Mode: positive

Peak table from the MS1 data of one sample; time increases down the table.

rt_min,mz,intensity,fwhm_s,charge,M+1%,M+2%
16.88,645.595,2.9e1,7,-,-,-
16.88,601.549,2.5e1,8,-,-,-
16.88,643.603,2.3e1,5,-,-,-
16.88,525.513,2.0e1,8,-,-,-
16.88,738.676,1.5e1,4,-,-,-
16.89,689.663,2.3e1,5,-,-,-
16.89,535.502,2.1e1,7,-,-,-
16.89,556.573,1.8e1,3,-,-,-
16.90,582.596,4.4e1,9,-,-,-
16.90,619.604,3.7e1,6,-,-,-
16.90,660.650,2.7e1,4,-,-,-
16.90,612.645,2.6e1,4,-,-,-
16.90,720.703,1.9e1,5,-,-,-
16.90,544.491,1.4e1,4,-,-,-
16.90,552.552,4.1e1,7,-,-,-
16.90,590.569,3.7e1,10,-,-,-
16.90,580.591,3.7e1,3,-,-,-
16.90,610.630,3.3e1,8,-,-,-
16.90,593.577,2.9e1,8,-,-,-
16.90,562.525,2.8e1,3,-,-,-
16.90,642.591,2.5e1,6,-,-,-
16.90,698.646,1.8e1,4,-,-,-
16.90,532.482,1.7e1,4,-,-,-
16.90,613.556,1.7e1,4,-,-,-
16.90,506.465,1.4e1,3,-,-,-
16.91,621.612,4.3e1,10,-,-,-
16.91,624.643,3.1e1,5,-,-,-
16.91,526.536,2.2e1,3,-,-,-
16.91,684.643,2.0e1,3,-,-,-
16.91,679.697,2.0e1,6,-,-,-
16.91,657.613,1.9e1,4,-,-,-
16.91,583.615,1.7e1,6,1,56,-
16.91,331.209,1.5e1,5,-,-,-
16.91,519.460,1.4e1,3,-,-,-
16.91,496.493,1.3e1,5,-,-,-
16.91,158.968,1.0e1,3,-,-,-
16.92,576.548,3.8e1,7,-,-,-
16.92,575.527,2.4e1,5,-,-,-
16.92,588.549,2.4e1,7,-,-,-
16.92,565.558,2.2e1,5,-,-,-
16.92,553.564,2.0e1,7,-,-,-
16.92,558.498,1.4e1,4,-,-,-
16.92,102.096,1.3e1,7,-,-,-
16.93,622.627,4.9e1,9,-,-,-
16.93,623.617,4.1e1,3,-,-,-
16.93,568.582,4.0e1,5,-,-,-
16.93,688.657,3.2e1,7,-,-,-
16.93,546.514,2.5e1,4,-,-,-
16.93,484.490,1.3e1,6,-,-,-
16.93,468.464,9.1e0,5,-,-,-
16.94,608.610,3.8e1,4,-,-,-
16.94,564.556,3.6e1,4,-,-,-
16.94,522.506,1.9e1,5,-,-,-
16.95,563.540,2.1e1,5,-,-,-
16.96,537.526,1.2e1,5,-,-,-
16.96,486.266,2.1e1,7,-,-,-
16.97,193.163,5.6e1,5,-,-,-
16.98,211.176,5.3e1,6,-,-,-
16.98,268.271,5.2e1,4,-,-,-
16.98,249.179,4.2e1,7,-,-,-
16.99,103.961,1.2e1,4,-,-,-
17.00,175.154,5.2e1,5,-,-,-
17.00,268.265,4.1e1,3,-,-,-
17.00,240.238,4.1e1,3,-,-,-
17.00,340.789,3.3e1,4,-,-,-
17.00,390.300,3.1e1,4,-,-,-
17.00,244.200,1.2e1,3,-,-,-
17.00,707.618,1.2e1,3,-,-,-
17.00,385.362,9.1e0,3,-,-,-
17.01,282.285,4.1e1,5,-,-,-
17.01,198.190,3.1e1,3,-,-,-
17.01,109.103,1.2e1,4,-,-,-
17.02,251.192,5.6e1,7,-,-,-
17.02,342.315,1.0e1,4,-,-,-
17.03,742.740,9.1e0,5,-,-,-
17.04,510.509,2.6e1,7,-,-,-
17.04,505.462,1.5e1,6,-,-,-
17.05,616.574,4.0e1,4,-,-,-
17.05,581.582,3.6e1,5,-,-,-
17.05,538.530,3.4e1,3,-,-,-
17.05,732.722,2.1e1,4,-,-,-
17.05,518.485,2.0e1,5,-,-,-
17.05,726.676,1.5e1,5,-,-,-
17.06,534.503,3.6e1,8,-,-,-
17.06,413.268,3.5e1,3,-,-,-
17.06,656.616,2.8e1,12,-,-,-
17.06,659.608,2.7e1,5,-,-,-
17.06,443.348,2.5e1,3,-,-,-
17.06,111.019,1.3e1,3,-,-,-
17.06,713.679,1.2e1,4,-,-,-
17.07,618.597,5.1e1,6,-,-,-
17.07,652.673,4.3e1,4,-,-,-
17.07,551.536,3.3e1,7,-,-,-
17.07,644.623,3.0e1,4,-,-,-
17.07,505.439,1.1e1,5,-,-,-
17.07,604.581,5.5e1,6,-,-,-
17.07,610.633,4.7e1,6,-,-,-
17.07,639.648,3.2e1,6,-,-,-
17.07,686.657,3.1e1,6,-,-,-
17.07,615.560,2.6e1,5,-,-,-
17.07,585.503,1.9e1,7,-,-,-
17.08,582.605,4.7e1,8,-,-,-
17.08,554.576,4.1e1,4,-,-,-
17.08,643.604,2.4e1,5,-,-,-
17.08,537.520,2.2e1,6,-,-,-
17.08,492.454,1.7e1,6,-,-,-
17.08,667.705,1.4e1,6,-,-,-
17.09,552.544,5.1e1,6,-,-,-
17.09,553.554,3.2e1,6,-,-,-
17.09,661.632,3.1e1,7,-,-,-
17.09,698.649,2.3e1,3,-,-,-
17.09,470.489,1.2e1,4,-,-,-
17.10,602.562,4.6e1,8,-,-,-
17.10,576.545,4.6e1,5,-,-,-
17.10,552.558,4.6e1,5,-,-,-
17.10,621.625,4.4e1,4,-,-,-
17.10,675.678,4.3e1,3,-,-,-
17.10,694.509,4.3e1,4,-,-,-
17.10,574.534,3.8e1,10,-,-,-
17.10,661.642,3.6e1,7,-,-,-
17.10,658.635,3.5e1,6,-,-,-
17.10,659.626,3.2e1,7,-,-,-
17.10,642.582,2.9e1,7,-,-,-
17.10,575.424,2.2e1,4,-,-,-
17.10,443.334,1.9e1,3,-,-,-
17.11,617.594,3.7e1,5,-,-,-
17.11,647.609,3.5e1,5,-,-,-
17.11,561.511,2.7e1,5,-,-,-
17.11,685.214,2.2e1,10,-,-,-
17.11,532.496,2.1e1,4,-,-,-
17.11,359.248,1.4e1,4,-,-,-
17.12,623.619,4.8e1,6,-,-,-
17.12,619.594,4.4e1,6,-,-,-
17.12,624.639,4.3e1,4,-,-,-
17.12,673.648,2.5e1,7,-,-,-
17.12,744.511,1.7e1,3,-,-,-
17.12,129.991,1.7e1,6,-,-,-
17.12,625.656,1.5e1,5,-,-,-
17.12,530.470,1.2e1,5,-,-,-
17.12,650.648,5.7e1,4,-,-,-
17.12,540.556,4.3e1,9,-,-,-
17.12,593.594,3.7e1,12,-,-,-
17.12,704.692,3.7e1,5,-,-,-
17.12,716.698,2.7e1,4,-,-,-
17.12,657.609,2.7e1,5,-,-,-
17.12,217.111,2.6e1,10,-,-,-
17.13,596.617,5.0e1,6,-,-,-
17.13,607.598,4.8e1,8,-,-,-
17.13,658.613,4.5e1,14,-,-,-
17.13,706.708,2.7e1,8,-,-,-
17.13,575.540,2.6e1,8,-,-,-
17.13,496.488,2.4e1,8,-,-,-
17.13,557.469,1.9e1,9,-,-,-
17.13,726.699,1.6e1,3,-,-,-
17.13,748.514,1.6e1,5,-,-,-
17.14,564.555,5.5e1,8,-,-,-
17.14,526.531,3.4e1,6,-,-,-
17.14,687.660,3.2e1,6,-,-,-
17.14,569.597,2.1e1,4,-,-,-
17.15,273.174,4.6e1,9,-,-,-
17.15,554.563,4.4e1,5,-,-,-
17.15,690.676,4.2e1,7,-,-,-
17.15,631.601,3.5e1,9,-,-,-
17.15,698.661,2.8e1,6,-,-,-
17.15,712.231,1.2e1,5,-,-,-
17.16,638.653,5.2e1,4,-,-,-
17.16,630.597,4.3e1,9,-,-,-
17.16,588.558,4.2e1,9,-,-,-
17.16,649.644,4.1e1,11,-,-,-
17.16,684.207,3.6e1,7,-,-,-
17.16,549.527,3.0e1,6,-,-,-
17.16,508.496,2.6e1,6,-,-,-
17.16,686.200,2.1e1,9,-,-,-
17.17,576.553,4.7e1,10,-,-,-
17.17,548.520,3.8e1,12,-,-,-
17.17,684.646,2.8e1,6,-,-,-
17.17,583.617,2.4e1,3,-,-,-
17.17,545.493,2.2e1,9,-,-,-
17.17,103.962,2.1e1,11,-,-,-
17.17,129.988,1.8e1,3,-,-,-
17.17,507.477,1.6e1,7,-,-,-
17.17,147.936,9.7e0,4,-,-,-
17.17,550.537,5.4e1,11,-,-,-
17.17,708.507,3.8e1,3,-,-,-
17.17,611.630,3.1e1,4,-,-,-
17.17,419.324,2.9e1,4,-,-,-
17.18,663.651,3.7e1,6,-,-,-
17.18,573.512,3.2e1,3,-,-,-
17.18,443.332,2.4e1,4,-,-,-
17.18,742.495,1.9e1,4,-,-,-
17.18,703.705,1.8e1,5,-,-,-
17.19,616.581,4.7e1,13,-,-,-
17.19,676.678,4.1e1,3,-,-,-
17.19,623.639,4.1e1,5,-,-,-
17.19,587.535,3.0e1,8,-,-,-
17.19,483.462,1.7e1,6,-,-,-
17.19,229.141,1.2e1,4,-,-,-
17.20,664.672,5.1e1,3,-,-,-
17.20,660.647,5.1e1,6,-,-,-
17.20,603.566,4.8e1,6,-,-,-
